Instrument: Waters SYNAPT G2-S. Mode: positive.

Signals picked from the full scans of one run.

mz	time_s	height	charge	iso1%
144.9826	313	2.9e2	-	-
335.8602	313	2.5e2	-	-
226.9529	313	2.0e2	-	-
161.0961	317	1.6e3	1	18
131.9507	317	9.4e2	-	-
152.0165	317	8.7e2	-	-
133.0644	317	6.8e2	-	-
657.3645	317	5.8e2	-	-
313.8815	317	3.6e2	-	-
101.9570	317	3.4e2	-	-
273.8892	317	3.1e2	-	-
110.0086	317	2.3e2	-	-
210.9452	317	2.2e2	-	-
425.2201	320	9.6e2	-	-
307.8608	320	7.4e2	-	-
138.9869	320	7.1e2	-	-
133.0856	320	4.4e2	-	-
243.8986	320	4.1e2	-	-
385.8402	320	3.2e2	-	-
234.8623	320	3.0e2	-	-
415.2743	320	1.8e2	-	-
211.9254	320	1.5e2	-	-
114.9714	325	1.4e3	-	-
269.9125	325	1.3e3	-	-
201.8872	325	6.1e2	-	-
159.9569	325	4.9e2	-	-
219.9280	325	4.3e2	-	-
114.9635	325	4.1e2	-	-
210.9279	325	3.0e2	-	-
135.9927	328	8.9e2	-	-
101.9402	328	6.9e2	-	-
263.9018	328	4.1e2	-	-
331.8839	328	4.0e2	-	-
209.9484	328	3.2e2	-	-
151.9462	328	2.2e2	-	-
143.9810	333	3.6e2	-	-
280.0948	333	2.3e2	-	-
755.1205	336	2.0e3	2	109
755.8657	336	1.3e3	-	-
172.9770	336	9.4e2	-	-
156.0427	336	5.9e2	-	-
301.0726	336	4.5e2	-	-
193.9505	336	3.3e2	-	-
174.9382	336	3.2e2	-	-
149.9272	336	2.9e2	-	-
225.9140	336	1.7e2	-	-
295.8672	336	1.7e2	-	-
243.8854	341	6.3e2	-	-
140.9907	341	4.1e2	-	-
357.8425	341	3.3e2	-	-
365.1076	341	2.5e2	-	-
100.9324	341	2.5e2	-	-
110.9613	345	3.0e2	-	-
119.0903	345	2.7e2	-	-
585.2045	348	5.1e2	-	-
714.8768	348	4.0e2	-	-
331.2088	353	1.7e3	-	-
714.7010	353	1.2e3	2	106
140.9941	353	5.7e2	-	-
177.1273	353	3.8e2	-	-
111.9686	356	7.7e2	-	-
133.0859	361	1.5e3	-	-
177.1125	361	9.7e2	-	-
715.3610	361	8.4e2	-	-
143.9589	361	4.2e2	-	-
197.9156	365	7.0e2	-	-
125.9865	373	8.8e2	-	-
814.4010	377	2.0e3	-	-
576.2567	377	1.8e3	-	-
273.1667	377	1.0e3	-	-
117.9598	382	1.2e3	-	-
762.5045	385	1.7e3	-	-
185.1147	385	8.5e2	-	-
813.8809	390	1.5e3	-	-
788.5190	390	1.2e3	-	-
179.9415	394	1.3e3	-	-
225.1635	399	2.0e3	-	-
239.1796	399	1.8e3	-	-
512.2648	399	1.5e3	-	-
703.5738	399	1.4e3	-	-
830.5735	399	1.2e3	-	-
325.2525	403	1.7e3	-	-
280.0993	403	1.6e3	-	-
277.1031	403	1.5e3	-	-
279.1571	411	1.5e3	-	-
525.2809	423	2.0e3	-	-
269.1897	423	1.8e3	-	-
271.2061	423	9.9e2	-	-
423.2870	428	1.9e3	-	-
189.1273	428	1.8e3	-	-
215.1430	428	1.6e3	-	-
117.0700	428	1.3e3	-	-
395.2377	432	1.8e3	-	-
672.3428	432	1.6e3	-	-
429.1713	432	1.5e3	-	-
351.2148	432	1.4e3	-	-
279.2105	432	1.3e3	-	-
135.1172	436	1.7e3	-	-
393.2243	436	1.4e3	-	-
576.2078	436	1.4e3	-	-
